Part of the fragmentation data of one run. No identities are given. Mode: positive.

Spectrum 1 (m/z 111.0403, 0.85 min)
mass/charge | height
----- | -----
111.0415 | 100
86.9992 | 15
96.9889 | 3

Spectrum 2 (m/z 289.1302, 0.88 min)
mass/charge | height
----- | -----
289.1281 | 100
272.1608 | 31
230.0812 | 26
159.0866 | 12
200.0276 | 12
225.0898 | 12
255.1213 | 11
182.0896 | 10
270.2521 | 10
127.0671 | 9
172.9864 | 8
215.1146 | 8
245.0163 | 8
258.0983 | 8
163.0291 | 8
179.0291 | 8
179.0588 | 7
157.0987 | 7
242.0197 | 7
176.0612 | 6
195.0666 | 6
269.1414 | 6
271.1154 | 6
267.0716 | 6
231.0560 | 6
107.0462 | 6
186.9712 | 6
273.2416 | 6

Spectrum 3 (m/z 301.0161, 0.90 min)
mass/charge | height
----- | -----
221.0571 | 100
223.0531 | 17
186.0888 | 17
222.0652 | 12
204.0346 | 8
185.0794 | 6
81.0301 | 4
204.0580 | 4
127.0367 | 3
242.0367 | 3
231.0680 | 3
273.0464 | 3
107.0828 | 3
151.0362 | 3
191.0178 | 3
253.0656 | 3
270.9836 | 3
255.0520 | 3
276.0287 | 3
282.1022 | 3
201.9850 | 2
75.0352 | 2
187.0923 | 2
191.1779 | 2
256.1653 | 2
99.0730 | 2
251.9322 | 2
199.0246 | 2

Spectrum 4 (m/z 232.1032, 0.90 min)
mass/charge | height
----- | -----
188.1172 | 100
105.0337 | 49
163.9705 | 47
210.0419 | 46
213.0073 | 43
188.1375 | 42
154.0387 | 38
155.0266 | 36
164.0786 | 36
187.0454 | 35
74.9638 | 33
197.0795 | 33
179.0701 | 32
227.9509 | 32
205.0206 | 28
116.0007 | 25
190.9823 | 25
158.9620 | 24
191.9706 | 24
190.9120 | 22

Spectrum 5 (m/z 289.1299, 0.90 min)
mass/charge | height
----- | -----
289.1301 | 100
230.0787 | 31
272.1646 | 20
255.9653 | 17
212.0656 | 17
157.0769 | 12
151.0273 | 12
105.0277 | 11
246.0531 | 11
186.1033 | 10
284.9712 | 10
251.9927 | 10
259.9666 | 10
247.0504 | 9
146.0956 | 9
209.0655 | 9
271.0100 | 9
141.0429 | 9
190.9552 | 8
283.9438 | 8
152.9158 | 8
231.0697 | 8
175.0271 | 8
212.1462 | 8
215.0580 | 8
126.9599 | 7
202.0705 | 7
209.1197 | 7

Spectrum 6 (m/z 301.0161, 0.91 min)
mass/charge | height
----- | -----
221.0581 | 100
186.0869 | 13
223.0552 | 9
204.0335 | 9
185.0830 | 7
222.0603 | 5
137.0577 | 4
165.0536 | 4
171.0985 | 4
195.0496 | 3
234.9910 | 3
254.1001 | 3
186.0606 | 3
224.0559 | 3
154.9398 | 3
187.0921 | 3
206.0422 | 3
271.0321 | 3
279.0740 | 2
219.0671 | 2
261.1478 | 2
264.1114 | 2
137.1308 | 2
158.0743 | 2
275.9826 | 2
173.0502 | 2
184.0293 | 2
205.0366 | 2

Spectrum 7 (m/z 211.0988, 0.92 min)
mass/charge | height
----- | -----
149.0586 | 100
105.0323 | 26
150.0622 | 9
175.0155 | 6
178.9860 | 6
193.0783 | 5
156.0216 | 5
149.0933 | 5
194.0428 | 5
159.9952 | 4
128.9821 | 4
183.1333 | 3
151.1115 | 3
193.1212 | 3

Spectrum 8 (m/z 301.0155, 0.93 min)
mass/charge | height
----- | -----
221.0591 | 100
223.0556 | 26
186.0876 | 23
222.0612 | 15
185.0829 | 10
301.0196 | 8
204.0276 | 7
187.0978 | 6
170.0717 | 5
281.9745 | 5
205.0393 | 4
221.1213 | 4
175.0265 | 3
299.1186 | 3
202.1064 | 3
234.0373 | 3
275.9368 | 3
206.0306 | 3
113.0919 | 2
219.0433 | 2
203.0877 | 2
252.9832 | 2
157.0745 | 2
181.0418 | 2
256.0120 | 2
258.9531 | 2
151.0372 | 2
230.0158 | 2

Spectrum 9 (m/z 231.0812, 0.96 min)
mass/charge | height
----- | -----
231.0804 | 100
188.1104 | 58
98.0617 | 30
105.0307 | 29
207.0629 | 29
218.0780 | 28
215.0304 | 22
157.9912 | 21
212.0554 | 21
176.9688 | 20
150.0576 | 19
190.9603 | 19
229.1648 | 19
160.9870 | 18
164.0308 | 16
167.0349 | 16
221.0583 | 16
113.0531 | 15
151.0728 | 15
205.0270 | 15
113.0179 | 13
175.0479 | 13
124.0783 | 13
183.1244 | 13

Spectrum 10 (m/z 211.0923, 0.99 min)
mass/charge | height
----- | -----
149.0575 | 100
211.0952 | 30
105.0303 | 24
137.0377 | 9
137.0610 | 7
150.0630 | 7
109.1003 | 6
112.9489 | 5
170.9953 | 5
195.1190 | 5
195.0706 | 4
151.0625 | 4
202.8316 | 4
153.0476 | 4
126.0377 | 3
203.7607 | 3

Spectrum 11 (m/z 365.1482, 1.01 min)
mass/charge | height
----- | -----
233.0802 | 100
243.1005 | 47
183.0539 | 33
148.9788 | 31
112.9884 | 25
188.9467 | 25
363.2248 | 24
257.7271 | 23
244.9617 | 22
302.0723 | 22
338.0257 | 21
174.0167 | 20
283.9823 | 20
304.9993 | 17
363.3341 | 17
339.9892 | 16
257.0191 | 15
286.0373 | 15

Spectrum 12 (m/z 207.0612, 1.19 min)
mass/charge | height
----- | -----
207.0610 | 100
162.0909 | 17
174.0739 | 8
197.0468 | 7
97.0624 | 6
160.0605 | 6
192.0715 | 6
105.0384 | 6
147.0460 | 6
123.0789 | 5
168.0359 | 5
95.0461 | 5
161.0555 | 5
180.0007 | 4
201.0063 | 4
81.0293 | 4

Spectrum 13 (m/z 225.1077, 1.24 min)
mass/charge | height
----- | -----
225.1071 | 100
206.0812 | 26
116.9817 | 12
131.0734 | 12
165.0693 | 11
221.0706 | 11
113.0556 | 10
95.0491 | 10
206.1120 | 9
172.9536 | 8
107.0828 | 8
135.0414 | 8
202.0134 | 7
105.0217 | 7
201.0410 | 6
207.1239 | 6
141.9585 | 6
149.1209 | 6
189.0443 | 6
218.9936 | 6

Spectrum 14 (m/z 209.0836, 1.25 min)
mass/charge | height
----- | -----
149.0572 | 100
105.0289 | 12
106.0295 | 9
201.0068 | 9
185.0125 | 8
167.9642 | 7
151.0349 | 6
180.0647 | 6
123.0443 | 5
130.9949 | 5

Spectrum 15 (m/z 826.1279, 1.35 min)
mass/charge | height
----- | -----
622.0310 | 100
205.0961 | 26
623.0421 | 22
189.0730 | 15
188.0710 | 13
146.0568 | 13
556.1432 | 9
206.0988 | 7
658.0534 | 7
338.0913 | 7
207.0607 | 7
371.0323 | 7
418.9753 | 7
442.0762 | 6
540.9406 | 6
588.1415 | 6
391.0765 | 6
353.1108 | 6
815.6993 | 6
628.9417 | 5
697.1348 | 5
316.1750 | 5
439.0140 | 5
823.1991 | 5
226.1153 | 5
653.9802 | 5
205.2119 | 5
469.4422 | 5

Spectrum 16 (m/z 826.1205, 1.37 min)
mass/charge | height
----- | -----
622.0255 | 100
205.0967 | 30
623.0279 | 24
188.0712 | 19
537.7762 | 6
624.0291 | 5
526.0548 | 5
608.9414 | 5
506.8271 | 5
782.8185 | 5
207.0584 | 5
561.9548 | 5
687.0215 | 5
826.1089 | 4
362.8864 | 4
385.4268 | 4
540.0065 | 4
203.0524 | 4
514.8492 | 4
608.7986 | 4
626.8433 | 4
628.8002 | 4
519.9975 | 4
661.1486 | 4
665.1513 | 4
450.7532 | 4
551.1197 | 4
649.9993 | 4

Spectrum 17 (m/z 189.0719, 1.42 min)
mass/charge | height
----- | -----
146.0572 | 100
170.0653 | 15
144.0796 | 12
189.0685 | 12
118.0618 | 10
181.9479 | 8
130.9791 | 7
159.9646 | 6
171.1022 | 6
119.9517 | 6
119.0647 | 5
86.0332 | 5
144.9804 | 4
167.9660 | 4

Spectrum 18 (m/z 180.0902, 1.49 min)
mass/charge | height
----- | -----
171.0845 | 100
180.0863 | 71
143.1059 | 12
127.0526 | 7
153.0700 | 6
145.0126 | 6
162.0816 | 6
129.9725 | 6
88.9604 | 5
168.0923 | 5
151.0689 | 4
133.0503 | 4
156.0782 | 4
135.0533 | 4
107.0863 | 4
124.0394 | 4
142.9620 | 4
139.9607 | 3
161.0674 | 3
135.0307 | 3
141.0182 | 3
144.1013 | 3
159.0844 | 3
163.0751 | 3

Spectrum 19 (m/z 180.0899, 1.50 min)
mass/charge | height
----- | -----
171.0844 | 100
180.0887 | 56
162.0799 | 11
125.0897 | 10
171.8326 | 4
107.0860 | 4
157.0704 | 4
160.0513 | 3
127.0470 | 3
150.9083 | 3
172.0868 | 3
146.0191 | 3
157.0509 | 3
168.0900 | 3
88.9351 | 2
124.0433 | 2
177.0420 | 2
143.1040 | 2
144.0985 | 2
155.0713 | 2
176.0695 | 2
88.9448 | 2
105.9296 | 2
161.0591 | 2
127.0040 | 2
173.0772 | 2
93.0247 | 2
97.9521 | 2

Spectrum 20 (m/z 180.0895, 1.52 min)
mass/charge | height
----- | -----
180.0894 | 100
171.0841 | 90
118.0398 | 7
125.0922 | 7
143.0939 | 4
157.0362 | 4
162.0823 | 4
159.0729 | 4
123.0436 | 3
141.0454 | 3
169.9568 | 3
125.0458 | 3
164.0324 | 3
172.0897 | 3
135.0550 | 2
133.0160 | 2
104.9275 | 2
144.0543 | 2
83.0803 | 2
108.9535 | 2
88.1148 | 2
97.0219 | 2
127.0700 | 2
155.0294 | 2
141.9659 | 2

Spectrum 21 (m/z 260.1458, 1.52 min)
mass/charge | height
----- | -----
180.0900 | 100
171.0831 | 60
143.1051 | 31
132.1001 | 12
243.0318 | 12
199.0617 | 11
244.1168 | 10
125.0938 | 7
169.9671 | 6
204.0000 | 6
162.0790 | 6
243.1311 | 6
217.0150 | 5
144.1113 | 5
198.1136 | 5
188.9810 | 5
233.0601 | 5
124.0856 | 4
176.9834 | 4
208.0810 | 4
172.0617 | 4
230.0173 | 4
231.0296 | 4
162.0508 | 4
217.0503 | 4
196.0161 | 3
232.0761 | 3
200.0784 | 3

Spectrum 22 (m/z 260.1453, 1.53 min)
mass/charge | height
----- | -----
180.0902 | 100
171.0860 | 35
143.1040 | 27
132.0980 | 14
125.0958 | 9
235.0827 | 8
244.1168 | 7
86.0922 | 7
162.0799 | 6
198.1118 | 6
181.0870 | 4
243.0241 | 4
199.0620 | 4
175.0938 | 4
217.0573 | 3
217.0773 | 3
200.0667 | 3
243.1416 | 3
179.0708 | 3
204.0621 | 2
130.0486 | 2
141.0197 | 2
155.1063 | 2
116.9850 | 2
188.0691 | 2
151.0719 | 2
165.0858 | 2
169.0090 | 2

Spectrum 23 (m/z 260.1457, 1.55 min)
mass/charge | height
----- | -----
180.0888 | 100
171.0840 | 45
143.1028 | 16
132.0984 | 8
217.0721 | 8
243.0293 | 7
244.1153 | 7
162.0834 | 6
198.1141 | 5
86.0915 | 5
176.9766 | 5
235.0854 | 4
189.0884 | 4
172.0829 | 4
125.0996 | 3
171.7891 | 3
181.0880 | 3
195.9598 | 3
211.0027 | 3
128.9805 | 2
170.1146 | 2
171.8220 | 2
133.1054 | 2
162.9715 | 2
179.0825 | 2
181.0551 | 2
196.0819 | 2
199.1140 | 2

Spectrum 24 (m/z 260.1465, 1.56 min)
mass/charge | height
----- | -----
180.0894 | 100
143.1034 | 30
171.0852 | 27
125.0923 | 10
132.1016 | 8
199.0647 | 7
217.0820 | 5
97.0965 | 5
86.0930 | 4
176.9873 | 4
243.0343 | 4
181.0894 | 3
84.0408 | 3
170.1232 | 3
243.1320 | 3
235.0854 | 3
144.0988 | 3
162.0758 | 2
86.0738 | 2
219.0986 | 2
201.9843 | 2
244.1149 | 2
129.9696 | 2
188.0773 | 2
105.9702 | 2
159.0313 | 2
90.9423 | 2
132.9667 | 2

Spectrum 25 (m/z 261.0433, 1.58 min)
mass/charge | height
----- | -----
180.0921 | 100
171.0840 | 94
143.1033 | 46
217.0739 | 17
125.0946 | 12
243.0304 | 10
162.9745 | 8
261.0431 | 7
144.1079 | 7
135.0537 | 7
162.0818 | 7
171.9814 | 6
183.0955 | 6
171.1417 | 6
181.1082 | 6
199.0691 | 6
142.9905 | 5
186.9616 | 5
156.9762 | 5
182.0850 | 5
109.0272 | 5
245.1079 | 5
170.9958 | 4
199.0395 | 4
216.0803 | 4
169.0853 | 4
107.0834 | 4
123.0583 | 4

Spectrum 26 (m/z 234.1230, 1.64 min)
mass/charge | height
----- | -----
190.1349 | 100
146.0937 | 34
86.0925 | 23
206.9831 | 22
172.9534 | 19
143.0279 | 17
95.0596 | 16
117.9314 | 15
192.9808 | 15

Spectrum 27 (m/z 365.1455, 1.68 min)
mass/charge | height
----- | -----
243.1015 | 100
181.0865 | 72
163.0736 | 55
261.9987 | 52
322.9330 | 45
201.0946 | 41
267.1437 | 41
141.0896 | 40
189.9158 | 40
334.1376 | 40
178.0707 | 38
184.1009 | 36
195.0597 | 36
317.1968 | 36
345.1049 | 36
268.0215 | 34
313.0766 | 34
176.9140 | 33
260.9533 | 33
183.0987 | 31
217.0930 | 31
263.0164 | 31
318.9277 | 31
219.0740 | 29
225.1089 | 29
297.8753 | 29
84.0487 | 28
200.9672 | 28

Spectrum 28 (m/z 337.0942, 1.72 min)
mass/charge | height
----- | -----
181.0841 | 100
183.0970 | 12
263.0770 | 11
253.0605 | 7
269.0752 | 6
243.0467 | 6
244.0418 | 6
182.0861 | 6
257.0942 | 6
265.0555 | 6
137.0616 | 5
250.0209 | 5
139.0329 | 5
299.1440 | 5
334.2014 | 5

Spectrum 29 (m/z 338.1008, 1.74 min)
mass/charge | height
----- | -----
181.0821 | 100
183.0954 | 12
182.0854 | 12
178.9943 | 5
204.0189 | 5
249.0261 | 4
225.1360 | 3
245.0678 | 3
276.9067 | 3
175.1120 | 3
291.0346 | 3
160.0775 | 3
198.0024 | 3
218.9929 | 3
320.0509 | 3
179.0697 | 3
315.0348 | 3

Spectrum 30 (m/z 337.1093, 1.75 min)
mass/charge | height
----- | -----
337.1047 | 100
181.0837 | 13
263.0841 | 1
277.0672 | 1
180.0654 | 1
159.0103 | 1
273.1263 | 1
161.9509 | 1
182.0815 | 1
203.0626 | 1
208.9619 | 1
291.2141 | 1
335.1924 | 1
274.9738 | 1
311.0776 | 1
213.0053 | 1
257.0884 | 1

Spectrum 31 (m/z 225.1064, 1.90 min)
mass/charge | height
----- | -----
97.0594 | 100
165.0550 | 100
183.0664 | 97
191.1397 | 88
187.0294 | 74
126.9513 | 71
159.9678 | 71
218.9558 | 71
139.0533 | 68
125.0709 | 65
123.0088 | 59
216.9721 | 59
192.0671 | 53
139.1127 | 47

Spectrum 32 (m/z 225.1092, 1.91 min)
mass/charge | height
----- | -----
225.1098 | 100
184.0682 | 10
207.0974 | 9
179.0640 | 9
201.1086 | 9
200.9723 | 9
197.0422 | 8
151.0780 | 7
206.1455 | 7
207.1407 | 7
161.9719 | 7
167.1097 | 6
192.0653 | 6
202.9732 | 6
141.9538 | 6
169.0804 | 6
183.0550 | 5
109.0957 | 5
219.9402 | 5
116.9816 | 4
142.0497 | 4
159.9674 | 4
203.0618 | 4
208.0908 | 4
139.0508 | 4

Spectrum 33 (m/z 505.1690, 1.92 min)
mass/charge | height
----- | -----
505.1668 | 100
337.1037 | 53
261.1083 | 13
365.0466 | 10
317.1607 | 9
391.0645 | 9
465.0208 | 9
283.0276 | 8
389.4427 | 8
403.1287 | 8
265.1494 | 7
268.1215 | 7
269.0599 | 7
382.1206 | 7
484.8773 | 7
167.1156 | 7
233.0807 | 7
388.1016 | 7
413.1601 | 7
149.0530 | 6
327.0879 | 6
328.0415 | 6
409.1381 | 6
365.1636 | 6
366.0264 | 6
441.0401 | 6
163.0550 | 5
267.0033 | 5

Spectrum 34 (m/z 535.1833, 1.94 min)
mass/charge | height
----- | -----
337.1053 | 100
535.1821 | 56
365.1390 | 23
373.1233 | 11
338.1136 | 10
451.5533 | 10
225.1078 | 9
131.0011 | 7
226.0899 | 7
402.4913 | 7
409.9301 | 6
295.0793 | 6
388.0316 | 6
191.0426 | 6
243.0709 | 6
265.0707 | 6
297.1263 | 6
221.0480 | 6
313.0599 | 6
339.1057 | 6
363.1362 | 6
476.1198 | 6
491.9394 | 6
223.0909 | 5
267.0853 | 5
366.0866 | 5
487.5500 | 5
187.1186 | 5

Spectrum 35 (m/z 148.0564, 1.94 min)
mass/charge | height
----- | -----
105.0326 | 100
116.0258 | 51
119.0308 | 51
142.0343 | 48
130.0843 | 44
135.0458 | 40
121.0537 | 30
130.0439 | 29

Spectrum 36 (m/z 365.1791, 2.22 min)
mass/charge | height
----- | -----
365.1789 | 100
347.1680 | 36
324.2035 | 8
243.1130 | 5
348.1670 | 4
333.1569 | 3
236.0621 | 2
280.1676 | 2
167.0668 | 2
215.0708 | 2
229.0598 | 2
293.0969 | 2
181.1292 | 2
145.0494 | 2
159.0677 | 2
167.0270 | 2
259.0992 | 2
320.2018 | 2
263.0753 | 2
277.1082 | 2
283.1824 | 2
267.1813 | 2
347.2232 | 2
261.0245 | 2
301.0468 | 2
316.0816 | 2
355.0497 | 2
363.1646 | 2

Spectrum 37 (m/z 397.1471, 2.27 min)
mass/charge | height
----- | -----
397.1474 | 100
235.0940 | 15
275.0860 | 10
234.0900 | 9
185.0787 | 7
231.1127 | 6
194.0960 | 6
234.9380 | 6
381.1718 | 6
141.0581 | 5
227.0898 | 5
328.0680 | 5
99.0373 | 5
153.0512 | 5
232.0771 | 5
351.1116 | 5
350.1412 | 4
182.0820 | 4
215.0995 | 4
223.0792 | 4
252.0459 | 4
257.0132 | 4
259.0331 | 4
395.1849 | 4
247.0598 | 4
284.9942 | 4
307.0966 | 4
313.0919 | 4

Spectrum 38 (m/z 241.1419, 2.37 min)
mass/charge | height
----- | -----
241.1404 | 100
223.1087 | 13
126.0512 | 13
99.0401 | 4
194.1251 | 4
227.0872 | 4
139.0734 | 3
177.1040 | 3
224.1180 | 3
205.0861 | 3
123.0739 | 2
115.0879 | 2
171.1008 | 2
205.1223 | 2
207.0877 | 2
159.0918 | 2
197.1254 | 2
225.1479 | 2
206.0889 | 2
163.0705 | 2
193.0868 | 2
232.1174 | 2
137.0535 | 2
151.0795 | 2
169.0862 | 2
136.0372 | 2
97.0617 | 2
105.0268 | 2

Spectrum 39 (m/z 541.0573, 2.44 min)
mass/charge | height
----- | -----
283.1517 | 100
271.0317 | 72
479.2448 | 31
281.1336 | 24
181.0475 | 18
156.0113 | 13
267.1581 | 11
480.2512 | 10
337.1017 | 8
265.1437 | 6
151.0356 | 6
284.1511 | 6
539.2804 | 6
234.0703 | 6
377.1307 | 5
539.2470 | 4
366.1360 | 4
479.1883 | 4
309.1289 | 4
273.0305 | 4
325.1559 | 4
282.1019 | 4
207.0626 | 4
271.1111 | 4
183.0961 | 3
329.0764 | 3
297.1306 | 3
284.1962 | 3

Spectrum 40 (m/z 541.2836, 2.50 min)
mass/charge | height
----- | -----
541.2828 | 100
283.1497 | 48
337.1059 | 27
267.1598 | 24
539.1854 | 22
281.1366 | 17
225.1107 | 14
297.1651 | 13
523.2671 | 9
267.1284 | 8
284.1570 | 7
167.0728 | 7
282.1407 | 6
500.3082 | 6
295.1147 | 6
265.1479 | 5
524.2840 | 5
181.0435 | 5
249.1083 | 5
163.0761 | 4
297.1336 | 4
361.1188 | 4
123.0453 | 4
251.1283 | 4
293.1352 | 4
311.1426 | 4
151.0358 | 4
345.1265 | 4

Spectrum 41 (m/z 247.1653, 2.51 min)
mass/charge | height
----- | -----
247.1664 | 100
154.1196 | 22
215.1382 | 20
227.1014 | 17
85.0355 | 11
87.0412 | 11
115.0454 | 10
179.0701 | 9
169.0865 | 8
231.1234 | 8
175.0699 | 7
193.1141 | 7
137.0914 | 7
155.1202 | 7
205.0949 | 7
111.0749 | 7
155.1013 | 6
172.1414 | 6
231.1412 | 6
130.1252 | 6
193.0343 | 6
213.1208 | 6
103.0480 | 5
107.0450 | 5
173.1352 | 5
159.0453 | 5
211.1286 | 5
228.0851 | 5

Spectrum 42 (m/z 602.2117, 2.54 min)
mass/charge | height
----- | -----
249.1127 | 100
267.1207 | 30
602.2118 | 24
250.1144 | 14
521.6925 | 4
268.1262 | 4
495.1532 | 4
251.1326 | 4
363.1314 | 3
522.1898 | 3
205.0888 | 3
237.1098 | 3
355.1930 | 3
219.1065 | 3
599.3289 | 3
204.0783 | 3
291.1200 | 3
365.1310 | 3
127.0337 | 2
431.1545 | 2
341.1484 | 2
221.0609 | 2
522.6743 | 2
181.0423 | 2
337.1021 | 2
295.2095 | 2
231.1031 | 2
405.2012 | 2

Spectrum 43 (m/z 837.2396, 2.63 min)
mass/charge | height
----- | -----
285.0210 | 100
287.0178 | 39
286.0236 | 20
156.0102 | 18
249.1112 | 10
267.1236 | 7
575.2102 | 3
281.1515 | 2
288.0174 | 2
108.0417 | 2
251.1327 | 1
250.1179 | 1
505.1334 | 1
794.8790 | 1
577.1507 | 1
158.0040 | 1

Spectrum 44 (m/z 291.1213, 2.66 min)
mass/charge | height
----- | -----
291.1189 | 100
159.0136 | 5
243.1260 | 5
230.1618 | 5
210.0835 | 4
253.0757 | 4
179.1044 | 4
237.1439 | 4
189.0816 | 4
273.1148 | 4
275.1611 | 4
163.0317 | 4
174.0574 | 4
199.0985 | 4
263.1264 | 4
287.0772 | 4
289.0943 | 4
107.0803 | 4
181.0312 | 4
181.0471 | 4
177.0565 | 3
122.0133 | 3
155.1107 | 3
195.0996 | 3
222.0778 | 3
157.0629 | 3
275.1971 | 3
126.0958 | 3

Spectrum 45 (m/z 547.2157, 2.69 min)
mass/charge | height
----- | -----
547.2136 | 100
337.1056 | 25
545.1968 | 24
307.1554 | 19
217.1540 | 13
267.1573 | 7
233.0772 | 7
338.1134 | 6
293.1381 | 6
249.1100 | 5
269.1465 | 4
283.1531 | 4
291.1267 | 4
303.1225 | 4
145.0474 | 4
313.1568 | 4
386.1903 | 4
265.1436 | 4
281.1346 | 4
544.2157 | 3
123.0413 | 3
248.1020 | 3
406.1472 | 3
437.7609 | 3
321.1298 | 3
453.1903 | 3
199.0726 | 3
287.0976 | 3

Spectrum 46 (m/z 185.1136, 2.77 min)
mass/charge | height
----- | -----
185.1125 | 100
142.1281 | 16
111.0681 | 9
139.0094 | 8
131.0811 | 7
167.1097 | 7
163.9346 | 7
166.1302 | 7
121.0631 | 6
145.9321 | 6
110.9702 | 6
126.1017 | 6
164.0465 | 6
99.0674 | 6
96.0847 | 6
141.0857 | 6
89.0545 | 5
153.9539 | 5
161.0551 | 4

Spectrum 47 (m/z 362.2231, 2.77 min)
mass/charge | height
----- | -----
89.0563 | 100
177.1092 | 69
133.0820 | 64
102.0644 | 50
155.0970 | 45
146.0909 | 38
109.0977 | 37
307.1425 | 35
181.0658 | 31
327.1583 | 25
163.0677 | 23
269.0224 | 23
282.1340 | 22
327.2067 | 22
249.1605 | 21
309.1572 | 21
319.2190 | 21
324.2446 | 21
342.1799 | 20
170.0926 | 19
195.1229 | 18
235.0512 | 18
280.0732 | 18
134.0892 | 18
283.1045 | 18
105.0668 | 17
142.0852 | 17
186.1137 | 16

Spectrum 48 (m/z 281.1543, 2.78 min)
mass/charge | height
----- | -----
107.0461 | 100
133.0627 | 67
147.0782 | 48
268.0940 | 47
187.1108 | 44
161.0957 | 15
185.0426 | 14
108.0472 | 9
177.0043 | 8
145.0596 | 8
121.0642 | 7
207.0326 | 7
269.1011 | 6
249.1071 | 6
165.0376 | 5
263.1350 | 5
165.0531 | 5
183.1363 | 5
279.1051 | 5
255.0442 | 5
121.0363 | 5
134.0668 | 5
148.0792 | 5
123.0393 | 4
173.0932 | 4
181.0444 | 4
119.0868 | 4
162.0980 | 4

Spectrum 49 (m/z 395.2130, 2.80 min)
mass/charge | height
----- | -----
211.0922 | 100
393.1848 | 61
89.0559 | 36
144.0731 | 29
166.0885 | 21
177.1082 | 20
188.1021 | 15
133.0822 | 14
210.1181 | 14
143.1054 | 11
195.0651 | 10
211.1304 | 10
263.0841 | 9
377.2025 | 9
209.0746 | 8
245.0694 | 8
300.1406 | 8
361.1288 | 8
167.1063 | 8
207.0957 | 7
209.1156 | 7
137.0974 | 7
205.0926 | 7
208.0884 | 7
184.0779 | 7
331.1842 | 7
390.2101 | 6
163.1420 | 6

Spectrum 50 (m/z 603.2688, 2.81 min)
mass/charge | height
----- | -----
415.1648 | 100
416.1675 | 22
263.0811 | 12
245.0699 | 12
227.0578 | 8
417.1689 | 5
433.1772 | 4
264.0864 | 2
246.0741 | 2
337.1031 | 1
419.1637 | 1
434.1796 | 1
209.0484 | 1
291.1209 | 1
305.1401 | 1
383.2031 | 1
431.1371 | 1

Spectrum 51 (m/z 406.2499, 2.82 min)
mass/charge | height
----- | -----
133.0821 | 100
89.0543 | 60
177.1100 | 55
267.0880 | 41
87.0410 | 31
124.0793 | 22
211.0960 | 21
199.1235 | 20
134.0864 | 18
149.0638 | 16
391.2139 | 16
155.0914 | 16
146.0948 | 15
257.0427 | 15
265.1409 | 15
179.0716 | 14
247.0557 | 14
399.2871 | 14
245.0650 | 13
258.0879 | 12
238.1103 | 12
261.0610 | 12
399.1994 | 12
136.0929 | 11
207.1400 | 11
248.0821 | 11
268.1039 | 11
141.0649 | 10

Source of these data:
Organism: Homo sapiens
Acquired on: maXis
Study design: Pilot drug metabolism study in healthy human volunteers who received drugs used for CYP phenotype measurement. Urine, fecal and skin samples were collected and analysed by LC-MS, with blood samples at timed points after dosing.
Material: skin
Clinical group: healthy
Title: DrugMetabolism
Tags: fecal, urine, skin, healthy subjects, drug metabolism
